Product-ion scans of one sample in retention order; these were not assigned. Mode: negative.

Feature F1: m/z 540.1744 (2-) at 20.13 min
strong (>30%): 113.025 290.088 87.009 655.223 85.029
medium (5-30%): 95.014 99.009 101.024 715.244 142.051 306.120 89.024 126.056 100.040 83.014 656.224 138.056
weak (<5%): 168.067 835.288 109.030 170.046 137.025

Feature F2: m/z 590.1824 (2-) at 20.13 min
strong (>30%): 113.025 372.091 290.088 210.039 87.009 534.143 85.029 655.223 312.071 330.081
medium (5-30%): 101.024 169.012 221.066 153.017 100.040 715.245 737.225 95.014 470.152 96.970 243.049 99.009

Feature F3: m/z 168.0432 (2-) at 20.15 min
strong (>30%): 78.959
medium (5-30%): 168.043

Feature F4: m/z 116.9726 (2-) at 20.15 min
strong (>30%): 59.013 73.029
medium (5-30%): 116.973

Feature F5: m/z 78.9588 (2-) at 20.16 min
strong (>30%): 78.959

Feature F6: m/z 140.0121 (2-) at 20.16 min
strong (>30%): 78.959 59.013
medium (5-30%): 140.012

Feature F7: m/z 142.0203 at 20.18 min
strong (>30%): 60.017 59.013

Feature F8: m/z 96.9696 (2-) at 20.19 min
strong (>30%): 78.959
medium (5-30%): 96.970

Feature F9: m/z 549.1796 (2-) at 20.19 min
strong (>30%): 113.025 290.088 655.222 87.009 85.029
medium (5-30%): 715.245 99.009 95.014 470.152 100.041 101.024 572.184 835.286 89.024 306.120 142.051 83.014 656.225 161.046 170.046 817.276 126.056

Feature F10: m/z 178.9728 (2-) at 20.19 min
strong (>30%): 96.970
medium (5-30%): 78.959

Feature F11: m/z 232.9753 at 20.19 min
strong (>30%): 59.013
medium (5-30%): 188.986

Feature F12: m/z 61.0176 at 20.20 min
strong (>30%): 61.018

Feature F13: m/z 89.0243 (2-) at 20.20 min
strong (>30%): 89.024
medium (5-30%): 71.013
weak (<5%): 59.013 87.009 102.672 72.425 101.799 100.522 96.578 99.481 79.221 96.621 92.566 101.258 99.971 63.531 103.211 52.591 58.688 52.422 59.724

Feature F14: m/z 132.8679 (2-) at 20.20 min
strong (>30%): 132.868
medium (5-30%): 115.004 71.013
weak (<5%): 72.993 89.024

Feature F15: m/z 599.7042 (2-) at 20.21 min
strong (>30%): 655.223 113.025 290.088 85.029 87.009
medium (5-30%): 95.014 715.245 100.040 656.226 99.009 835.285 101.024 572.187 817.278 470.152 142.051 306.120
weak (<5%): 170.046 357.118 512.162 822.282 969.888

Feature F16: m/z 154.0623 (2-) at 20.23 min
strong (>30%): 154.062
medium (5-30%): 137.036 93.046 110.072 78.959 136.052 96.970 108.057
weak (<5%): 81.046 72.009 80.038 109.041 67.030 112.040

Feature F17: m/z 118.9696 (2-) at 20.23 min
strong (>30%): 76.970 94.981
medium (5-30%): 59.013 60.975 101.007 137.027 117.001

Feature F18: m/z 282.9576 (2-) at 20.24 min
strong (>30%): 78.959 200.955 59.013
medium (5-30%): 118.970
weak (<5%): 141.017

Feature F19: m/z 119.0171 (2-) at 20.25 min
strong (>30%): 119.017 76.970
medium (5-30%): 94.981 59.013
weak (<5%): 101.007 117.001 60.975 137.028

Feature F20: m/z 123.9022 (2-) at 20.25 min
strong (>30%): 123.902
weak (<5%): 124.041 124.008

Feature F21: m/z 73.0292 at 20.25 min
strong (>30%): 73.029
weak (<5%): 56.967

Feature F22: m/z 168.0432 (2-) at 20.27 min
strong (>30%): 78.959
medium (5-30%): 168.043

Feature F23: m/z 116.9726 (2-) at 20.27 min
strong (>30%): 59.013 73.029
medium (5-30%): 116.973
weak (<5%): 99.009 71.050 99.926

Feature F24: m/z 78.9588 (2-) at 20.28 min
strong (>30%): 78.959

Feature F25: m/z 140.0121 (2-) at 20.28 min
strong (>30%): 78.959
medium (5-30%): 59.013 140.012

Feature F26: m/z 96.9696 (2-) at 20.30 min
strong (>30%): 78.959
medium (5-30%): 96.970

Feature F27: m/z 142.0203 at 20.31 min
strong (>30%): 59.013 60.017

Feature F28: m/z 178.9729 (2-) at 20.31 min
strong (>30%): 96.970
medium (5-30%): 78.959

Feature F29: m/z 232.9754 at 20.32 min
strong (>30%): 59.013
medium (5-30%): 188.986

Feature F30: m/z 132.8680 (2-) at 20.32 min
strong (>30%): 132.868 115.004
medium (5-30%): 71.013
weak (<5%): 72.993 89.024

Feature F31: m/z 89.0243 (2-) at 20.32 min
strong (>30%): 89.024
weak (<5%): 59.013 87.009 71.013 76.795 82.911 84.097 62.031 107.017 67.368 61.531 64.712 78.004 64.391 53.144 61.944 53.763 52.168

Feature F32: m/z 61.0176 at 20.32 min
strong (>30%): 61.018

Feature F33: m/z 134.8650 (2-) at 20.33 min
strong (>30%): 134.866
weak (<5%): 75.008

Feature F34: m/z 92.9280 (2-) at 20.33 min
strong (>30%): 92.928
weak (<5%): 74.771 106.016 80.836 75.807 86.914 87.327 64.996 66.246 59.049 56.268

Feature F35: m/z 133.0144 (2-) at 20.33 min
strong (>30%): 115.004 133.014 71.013
medium (5-30%): 72.993 89.024

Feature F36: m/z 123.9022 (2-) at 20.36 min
strong (>30%): 123.902
weak (<5%): 124.007 124.041

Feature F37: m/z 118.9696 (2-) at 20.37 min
strong (>30%): 76.970 94.981
medium (5-30%): 59.013 60.975 101.007
weak (<5%): 137.028

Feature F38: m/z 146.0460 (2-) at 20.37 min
strong (>30%): 102.056 128.035 146.046

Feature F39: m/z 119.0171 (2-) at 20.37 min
strong (>30%): 119.017 76.970
medium (5-30%): 94.981
weak (<5%): 101.006 59.013 60.975 117.002 137.028

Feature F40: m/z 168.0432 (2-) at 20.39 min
strong (>30%): 78.959
medium (5-30%): 168.043

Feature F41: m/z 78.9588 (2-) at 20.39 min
strong (>30%): 78.959

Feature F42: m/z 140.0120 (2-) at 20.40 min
strong (>30%): 78.959
medium (5-30%): 140.012 59.013

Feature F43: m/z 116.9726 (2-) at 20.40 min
strong (>30%): 73.029
medium (5-30%): 59.013 99.009

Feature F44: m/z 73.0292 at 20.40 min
strong (>30%): 73.029
weak (<5%): 72.993

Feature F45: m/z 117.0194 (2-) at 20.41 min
strong (>30%): 73.029
medium (5-30%): 117.019 59.013 99.009
weak (<5%): 99.926

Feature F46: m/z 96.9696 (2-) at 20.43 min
strong (>30%): 78.959
medium (5-30%): 96.970

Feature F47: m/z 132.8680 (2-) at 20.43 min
strong (>30%): 115.004 132.868 71.013
medium (5-30%): 72.993 89.024

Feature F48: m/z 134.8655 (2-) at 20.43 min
strong (>30%): 134.866
weak (<5%): 75.008 117.008

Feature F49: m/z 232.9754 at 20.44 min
strong (>30%): 59.013
medium (5-30%): 188.986

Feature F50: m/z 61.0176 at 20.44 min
strong (>30%): 61.018

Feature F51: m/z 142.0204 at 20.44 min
strong (>30%): 59.013 60.017
weak (<5%): 80.963

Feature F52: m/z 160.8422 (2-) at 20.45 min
strong (>30%): 160.842
weak (<5%): 78.959 73.029 99.045 57.034 59.013 95.014 71.013 85.029 101.024 113.025

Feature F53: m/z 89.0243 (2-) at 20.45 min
strong (>30%): 89.024
weak (<5%): 59.013 87.009 60.992 71.014 97.084 72.757 76.286 91.633 55.256 106.701 84.851 65.169 70.047 50.908 53.306

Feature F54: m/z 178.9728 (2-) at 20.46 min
strong (>30%): 96.970
medium (5-30%): 78.959

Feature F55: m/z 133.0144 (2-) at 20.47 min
strong (>30%): 115.004 133.014 71.013
medium (5-30%): 72.993 89.024

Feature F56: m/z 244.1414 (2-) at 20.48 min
strong (>30%): 202.120 158.130 244.142
medium (5-30%): 87.056 227.115 173.104 131.083 183.125
weak (<5%): 58.041

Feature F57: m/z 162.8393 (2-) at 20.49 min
strong (>30%): 162.839
weak (<5%): 91.632 119.050 91.635 115.721 160.761 55.830 78.395 72.402 176.425 103.400 86.869 90.254 59.770

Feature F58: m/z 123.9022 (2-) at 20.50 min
strong (>30%): 123.902
weak (<5%): 124.007

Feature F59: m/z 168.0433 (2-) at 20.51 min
strong (>30%): 78.959
medium (5-30%): 168.043

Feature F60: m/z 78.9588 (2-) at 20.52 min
strong (>30%): 78.959

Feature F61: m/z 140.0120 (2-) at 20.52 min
strong (>30%): 78.959
medium (5-30%): 140.012
weak (<5%): 59.013

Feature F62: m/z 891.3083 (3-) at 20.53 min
strong (>30%): 290.088
medium (5-30%): 424.147 655.222 1932.651 1931.649 291.092 715.244 1200.417 1991.671 1992.660
weak (<5%): 364.126 656.226 262.093 1933.648 748.256 202.072 1201.409 383.120 408.152 221.067 568.191 1566.536

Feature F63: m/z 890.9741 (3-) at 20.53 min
strong (>30%): 290.088
medium (5-30%): 424.147 1931.652 655.223 1991.661 1932.655 715.245 1200.414 291.092 1992.668 1973.663 748.258
weak (<5%): 262.093 244.083 364.127 1751.598 202.072 1201.422 568.191 671.253 408.152

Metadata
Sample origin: Mus musculus
Instrument: Thermo Exactive Plus Orbitrap
Study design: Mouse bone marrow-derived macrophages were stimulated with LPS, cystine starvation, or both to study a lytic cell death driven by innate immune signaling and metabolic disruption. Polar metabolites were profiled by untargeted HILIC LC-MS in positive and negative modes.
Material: bone marrow-derived macrophages
Treatment: LPS
Time: 9 h
Method: HILIC, negative mode
Genotype: wild type
Project: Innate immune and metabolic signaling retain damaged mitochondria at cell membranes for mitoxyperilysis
